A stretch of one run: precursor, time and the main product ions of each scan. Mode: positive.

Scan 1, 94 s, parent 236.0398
strong (>30%): 162.056 144.044 202.015 220.028 198.928 116.050 163.060
medium (5-30%): 216.941 123.042 224.027 184.008 218.014 206.011 200.001 136.076 134.060 210.045 172.009 120.080 146.061 130.067 219.973

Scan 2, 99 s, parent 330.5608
strong (>30%): 162.056
medium (5-30%): 282.028 264.019 220.029 246.007 202.018 238.039 144.043 224.025 163.059 254.033 236.024 134.061 206.013 148.038 190.050 174.023 256.049 184.008
weak (<5%): 283.032 116.049 218.013

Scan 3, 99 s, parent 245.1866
strong (>30%): 162.056 144.045
medium (5-30%): 116.050 202.018 220.030 238.038 134.060 86.099 224.024 184.005 236.022 218.013 163.060 174.023 206.013 210.045 190.019 192.034 200.002 148.044 172.009
weak (<5%): 208.027

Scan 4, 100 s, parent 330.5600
strong (>30%): 162.055
medium (5-30%): 282.029 264.017 246.008 202.018 220.028 238.039 144.045 163.058 206.015 254.035 256.051 218.012 116.049 192.032 236.024 134.060 224.021 174.023 210.043 190.051
weak (<5%): 283.035

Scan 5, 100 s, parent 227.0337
strong (>30%): 162.055 144.044
medium (5-30%): 220.030 116.049 210.047 202.019 166.959 184.969 174.986 218.013 224.022 134.060 200.004 184.007 174.024 138.965 192.034 190.015 172.006 207.019 120.954 163.080

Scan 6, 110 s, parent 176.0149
strong (>30%): 156.960 138.959 120.952 156.969 156.974 140.960 150.957 80.943 92.948
medium (5-30%): 106.992 89.042 173.007 147.108 148.042 172.978 130.068 131.073 142.067 156.082 149.116 134.104 160.109

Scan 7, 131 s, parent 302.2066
strong (>30%): 195.092 98.095
medium (5-30%): 285.121 196.098 182.083 263.904 234.909 88.043 279.107 225.111 144.105 159.107 244.907 227.881 242.142 255.929 151.035 161.078 233.057 168.095 223.084 224.098

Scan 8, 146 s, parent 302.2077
strong (>30%): 195.092
medium (5-30%): 285.123 196.098 207.092 136.076 220.100 223.083 84.084 208.095 182.082 286.117 158.139 197.068 206.080 86.098 130.086 169.080 249.099 241.103 180.060 128.075 157.138

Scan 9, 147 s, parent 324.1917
strong (>30%): 147.092 165.102 121.077 324.190 149.071 136.075
medium (5-30%): 211.108 156.080 122.083 167.084 110.070 149.108 148.092 131.061 280.161 166.104 120.082 207.113 102.055 150.071 119.049 159.093

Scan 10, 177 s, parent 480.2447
strong (>30%): 480.246 110.071 129.099
medium (5-30%): 136.076 159.099 164.117 193.095 213.122 116.071 120.081 292.115 130.086 209.135 302.161 178.137 84.080 173.131 147.110 257.145 251.153 143.120 187.141

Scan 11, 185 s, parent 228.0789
strong (>30%): 123.044 197.012 160.992 221.012 203.001 179.003
medium (5-30%): 184.990 124.049 222.015 193.021 215.025 211.076 147.983 165.054 161.995 105.034 165.994 176.069 198.016 110.976 164.070 174.991

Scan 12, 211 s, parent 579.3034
strong (>30%): 176.093 289.175 317.173 116.070 279.137 130.090 120.080
medium (5-30%): 233.160 263.138 177.093 156.100 315.132 244.126 333.156 204.089 370.174 183.150 295.104 318.179 100.075 158.079 369.108

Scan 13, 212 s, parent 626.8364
strong (>30%): 340.196 515.261 487.265 187.145 577.302 263.137 368.191 229.129 578.312
medium (5-30%): 116.070 120.079 624.035 213.127 205.047 173.129 480.262 393.145 215.138 197.129 216.096 201.124 394.240

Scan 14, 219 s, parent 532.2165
strong (>30%): 532.215
medium (5-30%): 116.070 120.080 159.093 273.144 130.086 245.148 132.064 243.171 156.075 138.095 136.073 110.074 187.115 201.124 227.039 530.238 119.051 157.102 169.136 397.176 514.257

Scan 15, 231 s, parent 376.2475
strong (>30%): 376.246
medium (5-30%): 175.080 120.084 295.198 181.134 374.226 188.073 273.033 358.235 204.078 174.088 319.167 166.083 346.682 211.140 181.087 211.990 258.182 252.079 86.095 150.071 188.145

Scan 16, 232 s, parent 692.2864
strong (>30%): 692.286
medium (5-30%): 689.388 207.111 217.092 465.197 129.104 127.091 402.220 227.107 411.161 263.135 463.183 400.229 265.110 211.142 369.124 183.078 180.102 206.115 384.194 197.134 229.120

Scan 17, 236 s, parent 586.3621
strong (>30%): 247.112 227.176 199.181 584.243
medium (5-30%): 229.154 120.083 248.115 211.109 584.298 199.108 245.112 200.184 244.133 129.104 107.087 211.149 215.141 185.133 203.070 242.149 287.179 360.198

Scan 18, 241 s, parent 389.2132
strong (>30%): 389.216 317.192 285.113 318.197 283.096 116.073 253.086 120.082 203.069
medium (5-30%): 225.095 136.079 182.078 188.045 131.054 161.060 229.100 221.060 207.081 331.216 218.077 223.071 159.115

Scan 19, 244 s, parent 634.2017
strong (>30%): 536.235
medium (5-30%): 537.240 538.238 554.250
weak (<5%): 518.223 120.080 333.146 534.217 344.160 500.212 539.245 180.101 520.224 535.225 297.113 414.152 187.145 213.119 148.006 159.090 88.039 276.117

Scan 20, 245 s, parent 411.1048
strong (>30%): 411.105
medium (5-30%): 235.085 93.073 372.179 359.255 120.078 339.048 128.111 155.083 321.374 251.112 409.297 99.073 106.069 299.084 278.120 177.058 362.202 159.097 170.070 202.082 207.067

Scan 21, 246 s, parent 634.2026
strong (>30%): 536.234 537.237
medium (5-30%): 538.237 554.243 500.210 518.226 519.228 136.072 539.246
weak (<5%): 501.209 552.227 199.179 534.220 510.486 192.105 540.237 263.143 120.084 311.173 542.252 180.103 555.255

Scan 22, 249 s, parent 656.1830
strong (>30%): 536.236 656.187 534.220 120.082 638.158 337.256 235.096 537.234 215.072 542.252 351.119 610.228
medium (5-30%): 396.214 375.221 558.230 500.218 544.248 463.277 165.083 358.169 559.230 180.107

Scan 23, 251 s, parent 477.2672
strong (>30%): 477.264 405.246
medium (5-30%): 351.186 352.185 369.195 229.071 275.080 475.269 333.174 247.083 406.250 235.099 319.197 370.191 353.190 102.060 273.106 435.153 180.102 213.100 387.212 452.168

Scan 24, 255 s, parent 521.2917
strong (>30%): 521.294 449.271
medium (5-30%): 450.272 519.299 346.159 134.102 215.043 381.133 397.236 482.147 477.225 518.300 173.139 312.171 397.182 446.129 273.062 378.143 456.314 229.156 83.013 225.110

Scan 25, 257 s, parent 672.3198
strong (>30%): 536.234 672.326
medium (5-30%): 537.245 181.110 256.107 229.156 500.223 237.089 543.301 463.271 263.143 282.108 656.189 100.055 85.028 217.123 670.380 536.333 343.120 317.131 379.207 542.342

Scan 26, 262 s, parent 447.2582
strong (>30%): 375.236 447.255
medium (5-30%): 369.191 136.064 376.238 351.179 200.098 271.206 150.089 157.102 120.084 145.106 370.180 331.213 253.189 227.135 333.174 148.079 397.168 209.125 110.072 266.091

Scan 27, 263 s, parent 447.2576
strong (>30%): 375.234 447.258
medium (5-30%): 376.240 136.064 351.177 179.062 429.273 238.174 269.200 135.116 349.173 102.058 445.266 211.075 267.178 355.177 297.885 317.193 141.077 92.063 235.129 247.078

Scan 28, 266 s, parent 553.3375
strong (>30%): 297.197 325.190 298.199
medium (5-30%): 254.154 184.115 326.193 279.182 212.106 551.372 206.141
weak (<5%): 323.159 438.272 299.202 295.168 269.195 209.095 124.075 146.054 249.106 229.136 410.293 277.156

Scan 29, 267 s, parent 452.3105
strong (>30%): 452.310 156.079 110.072 406.299 124.039
medium (5-30%): 153.094 97.068 407.298 432.241 151.112 351.176 185.136 355.220 324.683 335.243 84.083 230.941 298.091 163.996 243.211 279.207 187.151

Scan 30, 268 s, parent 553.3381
strong (>30%): 297.197 325.191
medium (5-30%): 298.200 184.112 212.108 326.194 254.156 116.071 308.180 120.083 327.207 201.126 206.140 227.179 299.201 551.369 247.111 439.283 280.193 553.335
weak (<5%): 86.093 207.116

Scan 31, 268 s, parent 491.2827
strong (>30%): 491.283 419.262
medium (5-30%): 420.261 287.164 112.075 166.089 288.117 211.062 321.193 369.190 367.128 347.146 143.086 351.186 181.110 165.051 367.173 282.146 365.722 370.198 107.996 111.044

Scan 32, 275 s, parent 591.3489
strong (>30%): 278.191
medium (5-30%): 233.133 279.194
weak (<5%): 234.137 191.087 117.070 91.054 280.197 105.070

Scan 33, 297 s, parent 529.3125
strong (>30%): 529.306
medium (5-30%): 463.234 430.250 481.247 368.873 116.071 211.146 180.102 107.087 93.073 362.168 416.750 447.237 510.222 161.120 342.818 441.234 441.656 482.494 512.313 452.813 129.033

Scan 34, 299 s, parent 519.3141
strong (>30%): 519.314 447.294
medium (5-30%): 448.296 449.295
weak (<5%): 227.156

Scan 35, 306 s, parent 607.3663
strong (>30%): 607.366
medium (5-30%): 535.339 536.355 604.545 153.099 605.392 230.173 473.766 561.392 413.265 116.073 325.098 390.038 265.903 330.653 452.788 284.182 359.978 477.712 110.064 188.107 405.977

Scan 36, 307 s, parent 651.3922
strong (>30%): 651.393
medium (5-30%): 579.372 244.126 571.255 505.281 375.912 110.068 556.883 405.888 550.692 513.059 426.235 389.857
weak (<5%): 391.171 419.195 524.779 552.440 116.083 361.178 407.215 387.165 620.257

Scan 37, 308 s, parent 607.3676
strong (>30%): 607.366
medium (5-30%): 487.270 535.342 605.374 315.245 464.250 179.058 126.096 300.709 181.122 95.090 585.257 361.102 456.809 297.131 419.111 151.123 187.151 217.077 267.196 275.763 314.110

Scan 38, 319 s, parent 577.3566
strong (>30%): 577.356 505.334
medium (5-30%): 506.339
weak (<5%): 507.346 447.287 203.126 290.193 317.186 245.163 176.104 116.068 263.142 508.348 517.432 551.301 142.945 95.047 284.122 326.232 124.077 181.138 268.708

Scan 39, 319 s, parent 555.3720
strong (>30%): 131.070
medium (5-30%): 455.305 277.085 451.427 99.079 516.359 161.100 163.122 240.941 284.856 395.235 341.870 182.155 225.186 81.074 450.499 116.070 188.072 263.142 359.872 113.104 169.143

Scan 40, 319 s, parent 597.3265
strong (>30%): 238.087 210.093 323.174 239.092 256.096 462.267 337.256
medium (5-30%): 228.105 351.174 211.097 229.153 435.076 338.257 352.173 257.099 324.180 495.357 423.089 320.669 355.267 167.014 427.110

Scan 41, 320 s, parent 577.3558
strong (>30%): 577.357 505.335
medium (5-30%): 506.337
weak (<5%): 507.338 389.253 447.294 289.195 160.082 129.062

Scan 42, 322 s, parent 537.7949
strong (>30%): 244.129 287.175 116.072 147.077 120.081 245.138
medium (5-30%): 271.143 315.169 357.214 259.182 227.099 438.238 263.138 425.152 410.248 465.336 281.183 141.142 428.259 412.067 428.310 185.014

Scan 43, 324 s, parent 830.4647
strong (>30%): 244.130 333.181
medium (5-30%): 245.133 129.102 357.214 474.264 334.184 147.076 446.260 287.172 587.346 475.262 588.348 211.143 159.091 183.148 136.075 288.184
weak (<5%): 201.124 315.171 246.134 581.732

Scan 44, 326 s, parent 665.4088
strong (>30%): 665.412
medium (5-30%): 489.289 550.325 617.764 620.960 428.429 567.228 400.857 470.341 487.324 459.198 385.013 429.413 433.257 400.710 242.752 432.823 546.782 584.795 129.101 478.303 511.214

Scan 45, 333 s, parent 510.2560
strong (>30%): 510.255 413.204
medium (5-30%): 300.123 414.204 367.197 251.135 388.371 302.134 395.192 103.056 121.064 350.807 418.362 209.086 257.011 466.204 136.964 408.122 412.349 252.010 471.173 185.036

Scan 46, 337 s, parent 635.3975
strong (>30%): 635.398
medium (5-30%): 563.379
weak (<5%): 564.394 164.088 86.099 520.339 564.505 353.202 557.081 346.287 371.217 632.322 148.072 175.124 441.924 451.419 483.443 541.260 230.153 249.100 417.781 457.317

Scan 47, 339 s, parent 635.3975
strong (>30%): 635.397 563.378
medium (5-30%): 564.381
weak (<5%): 501.311 505.340 565.380 303.781 518.228 616.268 104.015 113.886 435.266 481.334 535.374 518.939 564.174 571.008 222.195 466.997 549.794 514.447 388.924

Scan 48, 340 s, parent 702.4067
strong (>30%): 333.181
medium (5-30%): 334.184 287.176 474.258 229.155
weak (<5%): 587.342 446.264 335.186 243.149 361.177 116.071 402.241 315.170 288.179 475.261

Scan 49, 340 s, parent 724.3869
strong (>30%): 724.387 364.221 680.361
medium (5-30%): 549.268 521.273 523.285 365.223 681.362 568.326 138.052 283.144 567.324 651.424 366.227 452.217 311.133 612.323 203.128 333.175 567.287 682.370 319.165

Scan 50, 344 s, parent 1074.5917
strong (>30%): 244.130
medium (5-30%): 831.469 462.236 263.141 577.312 716.401 316.179 357.214 147.075 258.104 315.174 245.131 525.313 541.334 86.099 287.180 400.305 739.341 211.933 428.251 717.404 869.562

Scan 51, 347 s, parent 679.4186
strong (>30%): 679.424
medium (5-30%): 129.101 574.095 577.061 264.274 294.215 558.277 293.159 348.176 303.095 537.073 517.983 141.102 91.056 510.787 513.482 528.785 166.085 305.117 120.087 212.173 343.812

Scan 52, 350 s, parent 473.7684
strong (>30%): 287.177 116.072 315.169 288.178 120.081
medium (5-30%): 271.143 356.233 259.181 299.139 243.149 117.075 316.169 462.241 166.088 269.163 429.265 297.160 272.155 229.092 244.154 263.138 400.264

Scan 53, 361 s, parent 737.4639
strong (>30%): 737.466
medium (5-30%): 129.101 359.167 610.734 448.812 487.226 345.174 201.128 605.429 104.056 451.828 558.292 563.494 608.544 260.138 305.110 405.167 698.898 136.077 451.334 159.075 703.420

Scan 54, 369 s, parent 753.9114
strong (>30%): 201.123 231.079 286.142 229.121 129.102 456.150 244.094 159.094 474.167 359.142 298.102 215.143 751.474 457.146 173.130 230.099
medium (5-30%): 385.209 315.128 341.131 84.047 248.108 284.163

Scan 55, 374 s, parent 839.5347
strong (>30%): 839.531
medium (5-30%): 729.944 337.210 741.456 159.082 101.086 395.190 584.108 722.728 295.154 451.245 744.670 226.118 237.102 271.105 458.244 101.072 588.339 767.512 129.103 203.062 298.108

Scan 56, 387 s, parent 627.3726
strong (>30%): 337.250 224.168 180.138
medium (5-30%): 208.134 624.027 365.243 366.245 454.829 338.250 361.371 212.796 441.050 465.439 476.830 426.830 478.324 488.913 469.302 294.217 422.005 363.384 236.790

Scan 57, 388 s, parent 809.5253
strong (>30%): 809.523
medium (5-30%): 120.081 169.134 86.099 104.056 737.497 129.104 625.536 495.090 538.732 724.465 560.294 717.094 738.509 804.444 621.237 588.300 655.474 534.822 201.137 159.096 354.168

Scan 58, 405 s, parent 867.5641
strong (>30%): 867.564
medium (5-30%): 220.760 795.559 620.700 796.539 505.710 642.686 615.715 428.853 190.075 400.185 576.770 513.307
weak (<5%): 678.205 704.327 573.162 159.049 683.190 865.217 288.933 729.702 752.987

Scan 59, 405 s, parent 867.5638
strong (>30%): 867.562
medium (5-30%): 795.552 796.544 863.107 601.717 656.223
weak (<5%): 408.178 301.122 277.184 589.993 636.723 185.092 447.806 471.743 423.247 703.093 802.393 805.110 611.578 562.781 581.866 270.179

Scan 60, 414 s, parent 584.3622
strong (>30%): 584.363 548.354
medium (5-30%): 389.845 548.860 202.125 351.865 452.772 81.036 311.873 489.810 152.131 230.114 442.441 360.368 515.299 180.075 259.135 453.173 518.282 518.775 322.387 549.859

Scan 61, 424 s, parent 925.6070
strong (>30%): 301.142 925.605 302.143 922.019
medium (5-30%): 644.007 733.590 738.687 923.026 534.822 922.099 521.768 618.733 132.987 633.451 483.053 744.870 304.190 466.734 677.972 714.966 791.176 515.218

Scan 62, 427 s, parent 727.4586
strong (>30%): 727.458
medium (5-30%): 488.812 577.706 459.339 466.486 483.049 490.307 104.052 195.077 218.010 357.222 560.737 522.282 410.825 458.823 564.759 309.284 499.319 420.814 453.097 647.746
weak (<5%): 331.177

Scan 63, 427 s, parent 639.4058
strong (>30%): 639.408
medium (5-30%): 636.386 600.389
weak (<5%): 487.248 482.988 215.099 107.085 320.889 522.272 81.068 507.482 410.862 594.794 606.565 355.231 563.414 156.078 410.817 448.833 189.049 320.190 365.144

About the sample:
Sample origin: Mus musculus
Mass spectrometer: maXis
Study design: Fecal metabolomics of young male mice given human milk oligosaccharides or related oligosaccharides (2FL, 3SL, 6SL, GOS, pooled HMO) in drinking water. Feces were sampled before, during and after treatment to follow the metabolic effect over time.
Run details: treatment stage: Treatment; time: day of treatment: d5; material: feces; treatment: drinking water only (control); method: C18 reverse phase, positive ESI LC-MS/MS
Tags: Metabolomics
